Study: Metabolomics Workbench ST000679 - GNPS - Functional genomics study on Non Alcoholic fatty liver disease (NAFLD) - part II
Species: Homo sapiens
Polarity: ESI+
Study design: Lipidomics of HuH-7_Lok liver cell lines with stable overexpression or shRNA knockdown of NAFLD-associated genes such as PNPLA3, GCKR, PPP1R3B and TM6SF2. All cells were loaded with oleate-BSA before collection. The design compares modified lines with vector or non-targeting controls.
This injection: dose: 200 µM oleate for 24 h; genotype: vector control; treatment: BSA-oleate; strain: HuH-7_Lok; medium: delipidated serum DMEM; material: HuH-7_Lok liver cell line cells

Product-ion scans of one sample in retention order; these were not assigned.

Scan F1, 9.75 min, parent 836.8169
88.1125:213 313.2683:15 521.4579:23 522.5377:13 523.4683:42 537.4449:38 537.4827:18 549.4877:999 551.5004:74 563.4653:52 563.5047:11 565.4877:26 577.5194:346 591.4916:19 591.5240:14 651.5275:28 819.6768:18 819.7103:57 834.1000:11

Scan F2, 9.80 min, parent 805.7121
266.2836:43 284.2929:80 285.2969:43 504.5121:51 505.4243:112 505.5148:97 506.4259:212 507.4381:114 508.4411:193 519.4407:58 520.4412:102 522.5238:576 523.5277:999 533.4567:187 534.4584:392 535.4696:205 536.4750:386 540.5341:220 541.5365:393 546.4565:105 547.4692:95 548.4711:214 549.5420:48 560.4705:45 561.4857:101 562.4894:233 567.5529:44 573.4846:45 574.4888:112 575.5031:45 576.5060:148 588.5073:51 590.5201:47 602.5210:42 787.7702:630 788.6797:77

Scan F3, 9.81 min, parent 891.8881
88.1124:128 313.2708:18 339.2875:13 522.5203:20 546.4603:19 547.4717:56 549.4838:17 550.4874:26 551.4942:19 552.4952:14 573.4920:17 574.4875:43 575.5073:14 576.4996:40 577.5172:154 578.5210:292 580.5177:12 591.4964:90 592.4956:132 593.5154:22 600.5065:15 602.5176:17 603.5350:56 604.5334:139 605.5491:16 606.5530:15 617.5135:19 618.5183:52 619.5253:27 620.5281:18 621.4850:34 622.4923:17 804.7819:77 856.7503:20 874.7538:85 891.8784:999

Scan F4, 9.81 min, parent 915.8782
339.2877:79 340.2942:40 550.4914:31 574.4891:54 575.4969:653 576.5029:999 577.5215:88 578.5208:147 590.4838:57 591.4985:31 601.5132:160 602.5187:233 602.6446:44 603.5305:479 604.5368:782 605.5393:58 615.4965:193 616.5002:403 617.5084:91 617.5402:39 618.5045:52 618.5295:35 627.5324:36 628.5453:46 629.5527:133 630.5532:330 633.5385:69 642.5198:40 643.5208:38 644.5301:134 880.7308:47 880.7738:40 898.7537:307

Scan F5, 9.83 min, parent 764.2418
88.1107:63 102.1279:537 385.3481:19 467.3964:104 491.3984:234 493.4309:147 495.2496:43 495.4402:999 519.4327:153 519.4618:22 521.4447:197 521.4791:44 523.4503:197 523.5035:66 547.4564:45 547.4778:157 551.3177:90 579.5187:23 579.5401:104 603.5207:118 623.4659:24 623.5170:48 663.4743:74 729.6862:52

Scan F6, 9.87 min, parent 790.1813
184.0726:51 265.2537:16 285.2484:11 313.2812:27 467.4036:42 491.3869:19 491.4149:38 493.4331:22 517.4267:124 519.4375:212 521.4540:999 523.4717:22 545.4506:88 545.4794:25 547.4722:278 549.4905:62 573.4921:42 575.4943:32 601.5303:19 605.5334:14 649.4992:27 649.5344:27 747.5049:10 773.6618:14

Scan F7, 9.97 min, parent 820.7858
237.2202:25 311.2584:44 312.2622:44 313.2684:34 339.2890:45 340.2926:55 494.4274:25 495.4319:42 496.4425:37 497.4518:47 519.4393:163 520.4443:483 521.4489:578 522.4601:358 523.4640:411 545.4550:36 546.4600:125 547.4699:410 548.4755:779 549.4796:999 550.4913:585 551.4941:661 573.4865:53 574.4909:198 575.4978:443 576.5057:613 577.5100:780 578.5238:40 579.5250:53 602.5219:71 603.5297:128 604.5400:114 605.5413:198 785.6915:37 803.7039:205 818.1135:40

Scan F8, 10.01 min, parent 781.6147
197.0811:208 237.2202:27 313.2770:46 481.4233:145 482.4293:238 493.4224:66 494.4301:91 495.4413:82 496.4429:129 507.4406:334 508.4443:636 509.4535:260 510.4616:525 521.4568:288 522.4584:513 523.4728:132 524.4736:371 535.4698:300 536.4738:437 537.4866:418 538.4829:999 549.4944:84 550.4904:216 551.4953:34 551.5129:42 552.5035:215 563.4973:41 563.5198:29 564.5068:208 565.5289:29 566.5236:69 578.5330:138 585.5296:53 605.4485:31 763.7848:32 781.6046:835

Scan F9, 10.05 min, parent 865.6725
88.1126:145 89.1153:21 197.0803:9 550.4915:6 552.5117:7 577.5156:80 578.5215:155 848.7395:10 865.6725:999

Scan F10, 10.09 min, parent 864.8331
88.1136:999 197.0811:93 264.2701:46 521.4591:31 522.4539:34 549.4886:30 550.4947:35 551.5028:566 565.5028:26 577.5186:460 579.5342:144 591.5069:52 612.6090:52 847.7336:95 847.8107:29 850.6860:26

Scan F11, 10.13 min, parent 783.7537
211.2036:16 239.2364:17 482.4280:22 495.4414:74 496.4433:166 508.8341:12 509.4561:520 510.4589:999 523.4702:278 524.4742:564 537.4893:305 538.4916:712 551.5026:166 552.5071:364 565.5231:45 566.5217:123

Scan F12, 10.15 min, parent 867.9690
236.2360:588 237.2422:381 264.2691:473 551.5070:656 552.5068:999 584.5814:430 585.5801:741 599.5015:516 613.6111:667 864.9130:392

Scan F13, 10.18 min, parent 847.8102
121.1014:25 135.1169:27 219.2105:30 237.2212:73 238.2251:40 245.2269:25 263.2368:34 265.2522:60 266.2559:30 285.2423:30 311.2581:87 312.2617:50 313.2745:35 339.2891:143 340.2929:99 521.4562:102 522.4597:193 547.4697:657 548.4736:838 549.4851:464 550.4887:604 573.4872:205 574.4901:351 575.5007:769 576.5038:999 577.5188:200 578.5184:175 601.5185:224 602.5214:412 603.5336:381 604.5355:605 629.5501:25 630.5536:90 812.7221:66 830.7302:393 845.0529:79

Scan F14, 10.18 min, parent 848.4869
237.2213:35 238.2244:28 263.2370:25 265.2513:33 311.2587:39 312.2615:42 313.2711:27 339.2896:73 340.2933:83 341.2966:30 521.4547:45 522.4608:89 523.4638:77 547.4725:391 548.4747:804 549.4792:742 550.4905:527 551.4943:444 573.4891:57 574.4915:189 575.5008:579 576.5058:999 577.5087:842 578.5219:84 579.5252:80 601.5203:60 602.5231:216 603.5289:339 604.5383:403 605.5416:439 630.5503:32 631.5596:41 813.7227:43 830.7311:32 831.7353:241 846.0444:49

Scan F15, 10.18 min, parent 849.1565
237.2198:19 238.2245:17 265.2495:21 266.2569:16 311.2561:27 312.2619:27 339.2892:43 340.2916:50 341.2966:22 521.4576:20 522.4587:52 523.4637:51 547.4716:190 548.4747:624 549.4794:741 550.4891:381 551.4933:362 552.4958:29 573.4872:26 574.4880:105 575.5004:352 576.5062:798 577.5090:999 578.5148:122 579.5233:60 601.5186:27 602.5212:111 603.5261:207 604.5364:234 605.5406:331 606.5397:34 631.5595:25 813.7280:27 831.7334:135 832.7446:20 846.0503:20

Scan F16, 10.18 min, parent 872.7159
121.1012:21 123.1169:14 135.1170:23 149.1323:15 219.2103:19 235.2047:17 237.2210:53 245.2262:54 247.2415:18 263.2366:114 265.2524:57 291.2678:20 311.2578:110 337.2733:35 339.2888:146 521.4555:19 545.4606:23 547.4706:425 548.4751:39 549.4841:90 571.6608:14 573.4850:912 574.4915:21 575.5007:999 577.5111:41 587.5021:14 589.5189:15 599.5027:58 601.5164:950 602.5293:45 603.5303:435 627.5336:49 629.5494:236 837.7332:129 855.7416:621 869.9851:70

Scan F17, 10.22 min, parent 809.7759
239.2351:16 299.2585:15 313.2744:23 314.2775:14 507.4323:16 508.4419:21 509.4554:422 510.4593:717 521.4534:107 522.4587:204 523.4694:146 524.4752:235 535.4713:494 536.4754:958 537.4870:433 538.4898:862 549.4875:467 550.4914:999 551.5037:49 552.5040:115 563.5037:329 564.5062:791 565.5209:34 566.5192:103 577.5193:102 578.5192:278 591.5369:23 592.5349:79 792.7175:54 807.1600:30

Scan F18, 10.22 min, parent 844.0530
233.1888:76 250.2460:23 265.2564:19 291.2629:20 313.2729:31 339.2894:164 340.2939:97 521.4341:34 521.4648:44 521.4872:20 543.4488:27 545.4580:290 546.4702:27 547.4738:169 547.4930:58 561.4915:134 571.4613:139 573.4830:339 573.5231:21 574.4689:53 574.4919:21 574.5180:21 575.5034:999 576.5014:28 577.5165:184 589.4885:21 589.5220:43 599.4725:22 599.4992:22 601.5045:63 603.5364:72 604.5330:118 809.6764:33 825.7318:76 827.6977:93 842.0300:34

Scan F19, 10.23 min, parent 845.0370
107.0503:10 233.1887:87 265.2511:10 271.2395:10 309.2423:11 311.2561:13 313.2725:20 339.2878:33 519.4376:16 521.4549:118 543.4393:18 545.4551:247 547.4705:131 549.4832:31 562.4973:13 571.4727:85 573.4857:345 575.5018:999 576.5106:37 577.5155:205 599.4866:14 599.5146:19 601.5179:48 603.5388:35 809.7046:23 827.7090:77

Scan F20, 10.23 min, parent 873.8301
237.2210:53 245.2262:62 263.2368:115 264.2406:53 265.2523:55 311.2578:110 312.2618:62 337.2738:41 339.2885:189 340.2929:127 521.4559:51 522.4598:89 547.4711:186 548.4742:291 549.4866:145 550.4894:220 573.4853:651 574.4884:855 575.4995:758 576.5031:999 577.5161:47 578.5179:75 599.5027:66 600.5062:148 601.5161:620 602.5194:875 603.5327:447 604.5344:640 627.5317:36 628.5372:129 629.5513:66 630.5529:184 656.5684:37 838.7358:168 856.7443:669 870.9816:89

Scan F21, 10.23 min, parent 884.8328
205.1940:31 257.2264:30 271.2404:52 275.2363:41 289.2526:66 299.2576:28 311.2573:63 325.2722:46 339.2884:120 533.4552:29 535.4702:37 547.4730:40 549.4875:98 559.4716:103 561.4874:999 563.5032:204 573.4877:195 575.5024:679 585.4872:416 587.5010:201 589.5166:84 599.5020:213 601.5186:55 603.5339:50 611.4998:72 613.5186:365 615.5342:675 617.5510:30 625.5186:103 627.5343:156 629.5493:124 632.6331:30 849.7294:86 866.8300:74 867.7435:411 881.9451:32

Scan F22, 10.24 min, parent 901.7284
339.2900:6 549.4800:6 573.4855:7 574.4915:7 575.4984:20 576.5045:30 577.5096:14 578.5109:10 595.4645:14 600.5057:20 601.5148:76 602.5208:123 603.5281:75 604.5335:88 605.5411:8 606.5422:7 619.4698:7 627.5302:7 628.5350:9 629.5409:28 630.5466:35 649.5137:16 866.7616:11 884.7739:106 898.8541:8 901.7402:999

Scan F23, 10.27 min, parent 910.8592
271.2438:48 289.2521:55 311.2590:49 325.2733:58 337.2749:50 339.2888:168 537.4821:45 547.4788:40 559.4702:58 561.4876:69 563.5006:207 565.5187:68 573.4860:245 575.5031:478 577.5173:110 585.4865:79 587.5032:999 589.5179:383 599.5029:105 601.5191:740 603.5344:139 610.5930:54 611.5046:626 613.5181:468 615.5386:80 625.5166:245 627.5353:124 637.5238:86 639.5333:308 641.5486:588 651.5351:62 653.5488:45 655.5669:49 875.7518:110 892.8475:348 893.7598:900

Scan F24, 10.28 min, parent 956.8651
60.0839:7 88.1131:16 102.1287:350 604.5428:5 822.7803:7 953.8044:5 956.8596:999

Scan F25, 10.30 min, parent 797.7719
239.2378:16 495.4409:24 496.4408:44 523.4724:569 524.4755:999 551.5037:287 552.5071:634 580.5381:26

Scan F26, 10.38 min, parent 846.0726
137.1393:17 265.2552:36 521.4598:58 523.4667:121 523.4932:37 546.4669:15 547.4419:30 547.4722:492 549.4822:127 549.5052:15 563.5001:132 573.4830:187 573.5032:98 574.5101:46 575.5057:392 575.5375:15 576.4784:23 576.5031:92 577.5175:999 591.5165:54 591.5551:23 601.4995:55 601.5328:55 603.5134:53 603.5430:170

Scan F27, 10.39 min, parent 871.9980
121.0996:10 265.2535:11 271.2444:18 289.2576:14 311.2569:13 313.2695:31 339.2891:35 499.4486:10 523.4850:15 547.4678:48 547.5198:11 548.4631:19 548.4825:23 549.4865:264 551.4982:17 571.4626:15 573.4886:544 575.5054:124 577.5193:40 597.5009:13 599.5010:75 601.5209:180 602.5272:66 603.5352:999 627.5347:36 629.5532:29 837.7352:11 853.7285:16 854.7379:30 855.7513:77

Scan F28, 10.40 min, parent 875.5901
121.1012:18 135.1164:22 149.1319:11 219.2106:20 237.2212:53 238.2248:20 245.2270:12 247.2416:19 263.2370:25 265.2523:75 266.2559:35 311.2580:19 313.2738:29 314.2773:14 339.2890:145 340.2933:87 547.4684:14 548.4758:20 549.4868:188 550.4901:258 574.6681:22 575.5004:968 576.5042:999 577.5156:407 578.5182:454 601.5177:273 602.5212:389 603.5314:810 604.5348:882 606.5424:13 629.5497:62 630.5533:162 840.7526:55 857.7563:16 858.7615:411 872.9937:69

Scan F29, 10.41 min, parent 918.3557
611.9317:11 612.8852:158 613.8902:999 614.8963:166 915.4094:12 918.3499:969

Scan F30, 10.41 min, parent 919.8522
88.1129:154 89.1158:16 605.5487:10 606.5637:8 612.8854:19 613.8908:312 614.8949:670 615.8975:270 616.8995:12 919.8479:999

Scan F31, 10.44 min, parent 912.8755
191.1785:25 205.1941:27 257.2261:42 265.2517:35 271.2414:51 275.2359:67 289.2507:77 325.2740:50 327.2896:15 339.2888:169 549.4856:27 561.4858:48 563.5027:38 575.5034:76 577.5166:25 587.5005:55 589.5181:999 591.5312:65 599.5010:19 601.5168:62 603.5335:949 613.5176:706 615.5356:117 617.5481:15 625.5137:46 627.5328:307 629.5504:27 639.5312:50 641.5472:105 643.5620:37 653.5493:30 655.5640:25 877.7636:81 894.8610:76 895.7748:346 909.8876:34

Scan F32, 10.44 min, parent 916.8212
59.0629:50 591.5307:7 592.5322:12 593.5327:6 603.5360:9 605.5446:15 606.5428:13 610.8805:11 611.8771:107 612.8839:383 613.8900:196 614.8951:14 615.5144:5 616.5278:8 632.6403:13 633.6323:24 633.6576:9 634.6398:34 651.6404:5 898.8877:23 899.7663:12 899.7983:7 916.8172:999

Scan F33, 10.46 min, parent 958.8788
74.0984:7 88.1131:104 102.1284:136 958.8757:999

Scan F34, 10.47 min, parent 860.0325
239.2417:39 289.2572:170 290.2497:43 313.2635:88 537.4831:347 537.5126:231 547.4966:117 549.4988:117 551.4900:220 551.5009:132 552.4904:381 552.5268:132 553.4855:88 553.5220:294 561.4886:340 563.4902:118 563.5184:574 573.4795:179 574.4958:120 575.5101:299 576.5027:225 577.5112:495 577.5370:240 578.5140:45 579.5288:90 589.5132:520 591.5297:288 591.5649:288 601.5174:92 602.4971:138 602.5267:92 603.5251:999 605.5508:31 605.5698:92 841.7308:72 841.7740:489

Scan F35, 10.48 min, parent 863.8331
265.2519:27 266.2561:14 313.2719:13 339.2885:23 340.2914:12 536.4760:12 537.4862:26 538.4914:40 549.4849:20 550.4911:37 552.5039:17 562.4872:19 563.5013:689 564.5046:999 565.5135:32 566.5206:53 575.5021:111 576.5054:221 577.5173:246 578.5204:464 589.5165:192 590.5208:381 591.5336:129 592.5364:275 603.5329:266 604.5363:543 606.5544:10 618.5475:26 828.7543:11 846.7593:100 861.0264:26

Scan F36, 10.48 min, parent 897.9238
88.1138:112 233.1865:68 289.2520:126 311.2580:108 339.2817:62 339.2956:96 549.4825:59 551.4943:184 553.4849:59 573.4814:320 573.5051:74 574.4739:80 574.4973:145 575.4968:999 577.5042:74 597.4820:123 598.4797:157 599.4974:413 601.5256:206 603.5311:227 613.5914:83 615.5306:218 615.6005:83 624.5005:140 626.5100:70 627.5304:273 627.5522:77 628.5251:98 628.5451:193 629.5486:580 810.6127:143 879.7401:66 880.7369:100 881.7291:108 881.7687:242 894.9272:67

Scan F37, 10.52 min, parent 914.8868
265.2509:26 277.2506:19 339.2881:47 563.5007:82 575.5014:19 577.5156:36 587.5001:22 589.5175:330 591.5298:100 601.5137:80 603.5326:600 615.5323:999 617.5482:122 627.5328:54 629.5480:291 632.6333:34 641.5484:32 643.5648:50 650.6469:10 655.5643:45 879.7737:51 896.8768:32 897.7883:276 911.8938:23

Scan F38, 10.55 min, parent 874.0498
263.2410:27 265.2474:45 265.2692:27 313.2620:92 313.2780:20 339.2911:46 523.4698:51 549.4802:143 550.4752:110 550.5068:78 551.4936:248 551.5117:191 573.4623:53 573.4922:172 574.4739:152 574.4953:123 574.6890:53 575.4977:999 575.5223:369 576.4830:27 576.4999:53 576.5214:58 577.4976:140 577.5261:302 601.5017:168 601.5280:215 602.5075:54 603.5322:636 603.5588:147 604.5369:747 605.5695:150 629.5502:111 856.7800:49 857.7500:49 871.9557:33

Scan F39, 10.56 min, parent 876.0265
265.2510:24 339.2878:12 549.4849:20 551.5009:14 552.5036:10 575.5006:59 576.5029:69 577.5157:999 578.5198:21 602.5203:18 603.5320:639 604.5359:42 605.5441:39 859.7709:55 874.0000:13

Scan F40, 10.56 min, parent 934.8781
74.0989:20 88.1133:27 102.1286:170 603.5383:9 617.5507:6 931.7784:17 934.8740:999
